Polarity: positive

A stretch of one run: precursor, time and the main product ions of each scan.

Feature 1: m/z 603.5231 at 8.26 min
Weak, ≤ 15 %: 133.088 147.115 161.132 195.926 213.931 220.177 387.359 600.475 601.401 601.458 601.485 601.537 603.520. Strong, > 15 %: 219.174 385.359 386.365.

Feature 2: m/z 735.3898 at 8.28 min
Weak, ≤ 15 %: 109.103 133.088 164.921 184.071 190.900 306.277 414.301 464.287 608.432 615.447 732.555 733.564. Strong, > 15 %: 735.392.

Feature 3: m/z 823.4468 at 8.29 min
Weak, ≤ 15 %: 140.066 494.289 555.265 607.167 608.178 655.196 786.524 820.641 821.523. Strong, > 15 %: 823.443.

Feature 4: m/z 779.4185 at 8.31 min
Weak, ≤ 15 %: 164.920 184.073 198.973 210.220 228.230 238.251 245.157 286.069 308.202 309.255 353.227 355.254 356.265 452.243 480.274 481.278 508.304 555.266 776.576 776.620 777.553. Strong, > 15 %: 779.419.

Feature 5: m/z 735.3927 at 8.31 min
Weak, ≤ 15 %: 164.920 175.148 184.073 201.164 205.161 215.176 252.161 321.260 322.264 339.270 340.276 415.305 677.477 714.488 732.525 733.519. Strong, > 15 %: 414.298 735.394.

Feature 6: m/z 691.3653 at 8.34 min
Weak, ≤ 15 %: 117.091 149.136 234.160 264.846 412.210 529.286 689.509. Strong, > 15 %: 691.369.

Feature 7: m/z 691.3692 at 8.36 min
Weak, ≤ 15 %: 121.100 149.134 165.089 264.846 463.222 464.238 555.262 571.414 689.539. Strong, > 15 %: 691.368.

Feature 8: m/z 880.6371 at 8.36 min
Weak, ≤ 15 %: 266.284 272.261 302.298 520.505 521.513 540.527 547.230 558.540 877.671. Strong, > 15 %: 284.298 538.519 539.524 556.530 557.534.

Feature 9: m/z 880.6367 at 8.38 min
Weak, ≤ 15 %: 266.286 272.260 284.819 520.502 540.538 557.296 558.544 607.255 877.668. Strong, > 15 %: 284.295 538.518 539.522 556.529 557.534.

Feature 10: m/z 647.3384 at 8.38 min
Weak, ≤ 15 %: 115.966 116.969 142.940 158.987 164.921 184.888 195.922 213.931 215.927 256.954 397.243 528.392 645.492. Strong, > 15 %: 647.342.

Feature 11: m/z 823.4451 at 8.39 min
Weak, ≤ 15 %: 135.081 264.841 266.849 460.285 559.285 655.189 655.486 656.490 657.497 820.297 820.601 821.547. Strong, > 15 %: 823.446.

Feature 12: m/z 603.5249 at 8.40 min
Weak, ≤ 15 %: 115.964 117.960 203.142 221.181 385.227 483.374 583.479 600.500 601.480. Strong, > 15 %: 219.175 220.180 385.358 386.363 603.525.

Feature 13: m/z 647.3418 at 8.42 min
Weak, ≤ 15 %: 80.947 115.964 142.939 164.920 195.924 213.932 233.937 236.948 264.848 421.231 529.289 644.611 645.514. Strong, > 15 %: 647.340.

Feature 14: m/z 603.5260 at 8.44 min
Weak, ≤ 15 %: 89.059 153.091 387.373 483.380 601.404 601.470 601.555 603.529. Strong, > 15 %: 219.176 220.178 385.357 386.360.

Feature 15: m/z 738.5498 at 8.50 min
Weak, ≤ 15 %: 95.084 142.942 147.122 164.920 165.094 306.277 454.290 455.294 484.332 635.456 735.287 735.552 736.587. Strong, > 15 %: 735.393 736.397 738.550.

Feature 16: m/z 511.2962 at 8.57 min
Weak, ≤ 15 %: 95.088 97.101 98.984 111.114 121.102 123.115 135.117 149.131 151.072 173.022 247.242 256.262 266.266 283.252 341.299 509.271. Strong, > 15 %: 142.939 155.010 339.289 340.291.

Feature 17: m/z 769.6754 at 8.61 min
Weak, ≤ 15 %: 164.986 165.985 180.003 180.981 181.001 182.979 195.995 196.972 198.009 198.996 213.012 214.984 215.981 229.996 249.078 267.087 281.106 435.277 436.278 437.276 449.295 464.279 465.283 488.292 601.481 603.316 613.340 704.618 705.616 767.544. Strong, > 15 %: 179.001 194.996 197.012 210.990 229.001 769.674.

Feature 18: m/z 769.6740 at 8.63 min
Weak, ≤ 15 %: 87.045 148.004 164.984 180.001 180.981 196.976 197.012 198.016 198.993 210.993 211.991 213.006 214.988 249.078 263.092 267.090 281.109 282.108 283.085 417.271 435.273 449.292 450.298 464.282 488.286 603.301 766.546 767.411 767.539 767.617. Strong, > 15 %: 179.000 194.997 229.001 769.673.

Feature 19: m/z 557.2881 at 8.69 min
Weak, ≤ 15 %: 125.937 137.061 209.052 455.344 464.228 477.327 494.330 504.361 555.416. Strong, > 15 %: 126.943 142.937 198.974 454.347 463.219 493.329 555.270 557.290.

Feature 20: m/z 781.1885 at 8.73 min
Weak, ≤ 15 %: 73.048 149.044 209.031 223.064 224.065 225.044 266.999 268.002 281.051 282.050 283.047 285.011 286.009 287.006 298.083 299.064 300.063 301.060 341.018 342.022 343.017 355.069 356.070 357.067 358.067 359.029 360.025 361.026 371.103 372.101 373.099 417.035 429.091 430.089 431.088. Strong, > 15 %: 781.187.

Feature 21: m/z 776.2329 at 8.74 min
Weak, ≤ 15 %: 73.048 149.045 207.032 221.084 224.065 225.042 282.052 286.009 297.080 300.061 301.062 342.017 343.017 358.069 360.030 361.025 373.103 415.034 431.088 445.119 446.122 503.109. Strong, > 15 %: 223.064 267.000 281.052 285.010 299.062 341.019 355.070 356.072 357.069 359.029 371.102 372.103 429.086 430.086.

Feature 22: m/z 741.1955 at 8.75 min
Weak, ≤ 15 %: 207.032 240.095 266.999 285.011 286.015 326.966 342.020 343.017 344.977 357.067 361.021 417.032 430.089 503.111 571.305. Strong, > 15 %: 73.047 147.066 149.045 167.055 221.085 225.044 239.096 281.051 282.052 283.049 299.063 300.061 301.059 341.018 355.069 356.070 359.029 360.029 415.038 416.036 429.086.

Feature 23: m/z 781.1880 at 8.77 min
Weak, ≤ 15 %: 133.087 149.045 223.064 224.066 225.061 267.002 281.054 283.052 285.010 297.088 299.065 300.061 341.013 343.018 356.068 357.069 358.066 359.027 360.038 361.034 371.104 372.102 373.096 429.086 430.091 431.089 480.274 555.271 557.282 779.417 779.468 779.525 779.578. Strong, > 15 %: 355.072 781.188.

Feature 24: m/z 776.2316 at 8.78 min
Weak, ≤ 15 %: 149.044 198.975 207.029 225.045 268.001 297.086 300.061 342.016 343.013 360.031 361.030 372.103 373.100 430.086 431.091 445.122 446.121 459.230 555.272 705.623 772.688 773.597 773.670. Strong, > 15 %: 223.066 266.996 281.053 282.052 285.009 299.061 341.017 355.071 356.070 357.068 359.029 371.101 429.089.

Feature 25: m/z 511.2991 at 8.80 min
Weak, ≤ 15 %: 95.084 97.101 98.984 109.101 111.118 121.101 123.114 142.939 144.934 149.134 155.011 166.094 173.019 187.113 206.126 246.048 265.249 285.079 286.084 509.254. Strong, > 15 %: 165.091 205.123 245.048 339.289 340.291.

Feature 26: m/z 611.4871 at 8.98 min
Weak, ≤ 15 %: 109.102 115.035 119.084 135.116 164.919 223.067 281.213 283.262 297.208 353.272 355.072 463.229 469.368 501.464 571.304 608.493 609.308. Strong, > 15 %: 609.414 609.747 611.488.

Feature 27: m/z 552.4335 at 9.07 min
Weak, ≤ 15 %: 119.085 121.104 137.134 142.939 145.098 147.115 157.099 159.119 171.119 175.149 183.119 185.132 187.147 205.160 296.295 298.353 299.350 336.247 472.367. Strong, > 15 %: 471.364 550.628.

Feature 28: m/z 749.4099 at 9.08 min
Weak, ≤ 15 %: 133.086 161.130 166.128 175.153 184.890 405.288 465.374 683.472 746.595. Strong, > 15 %: 747.591 749.409.

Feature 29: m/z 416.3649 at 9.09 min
Weak, ≤ 15 %: 123.079 135.079 137.060 152.080 153.056 153.088 163.074 164.082 173.097 177.092 192.110 205.123. Strong, > 15 %: 150.068 151.075 191.107 416.366.

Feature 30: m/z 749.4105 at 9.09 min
Weak, ≤ 15 %: 165.094 487.254 747.487. Strong, > 15 %: 747.593 749.413.

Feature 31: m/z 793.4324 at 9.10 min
Weak, ≤ 15 %: 117.090 190.905. Strong, > 15 %: 793.438.

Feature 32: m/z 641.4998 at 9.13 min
Weak, ≤ 15 %: 81.071 103.042 127.037 129.058 145.050 167.070 236.233 252.266 257.218 264.271 265.273 282.280 283.265 285.207 300.289 311.295 313.274 340.362 341.267 439.313 515.394 561.422 622.609 623.616 638.494 638.606 639.398 639.625 641.508. Strong, > 15 %: 559.418 560.420.

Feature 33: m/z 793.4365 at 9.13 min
Weak, ≤ 15 %: 117.093 133.085 349.281 681.499. Strong, > 15 %: 793.435.

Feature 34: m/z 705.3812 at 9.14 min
Weak, ≤ 15 %: 89.060 123.042 133.085 151.073 166.093 181.088 203.105 223.067 355.264 356.268 373.273 427.363 445.115 585.429 702.542 703.378 703.448 703.566. Strong, > 15 %: 165.092 705.383.

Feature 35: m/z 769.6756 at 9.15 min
Weak, ≤ 15 %: 164.984 180.000 180.981 195.995 196.975 197.013 198.012 199.008 199.993 210.991 214.006 214.999 229.001 249.080 250.078 263.092 267.093 281.104 282.108 431.283 435.280 436.283 449.295 451.285 488.278 692.500 766.591 767.578. Strong, > 15 %: 179.001 194.996 213.008 691.493 769.673.

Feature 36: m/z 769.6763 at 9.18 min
Weak, ≤ 15 %: 164.985 177.164 180.001 180.983 182.987 195.997 196.976 198.997 210.991 213.007 214.987 229.001 230.984 264.102 267.086 268.087 281.108 435.280 436.268 449.294 692.503 693.518 708.517 767.618. Strong, > 15 %: 179.002 194.995 197.010 691.500 769.676.

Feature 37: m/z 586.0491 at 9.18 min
Weak, ≤ 15 %: 123.121 163.059 245.050 265.254 309.954 331.956 351.964 393.969 413.979 455.986 461.297 475.986 476.987 505.302 507.306 559.019 560.044 584.516. Strong, > 15 %: 165.091 558.018 586.046.

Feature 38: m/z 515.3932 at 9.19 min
Weak, ≤ 15 %: 111.078 123.040 142.938 161.132 177.090 291.111 340.295 403.204. Strong, > 15 %: 515.395.

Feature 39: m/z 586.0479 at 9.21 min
Weak, ≤ 15 %: 142.939 207.011 245.051 411.977 455.997 505.301 507.290 559.023 583.439 583.496 583.554 584.502. Strong, > 15 %: 165.091 476.004 558.017 586.046.

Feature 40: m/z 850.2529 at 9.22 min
Weak, ≤ 15 %: 147.067 149.045 167.057 221.086 224.066 225.044 239.094 267.001 282.053 285.010 286.011 297.085 300.061 341.020 342.020 343.013 358.066 360.033 361.026 372.100 373.098 415.040 430.089 431.091 445.120 446.122 503.102. Strong, > 15 %: 223.064 281.053 299.061 355.070 356.070 357.068 359.029 371.102 429.089.
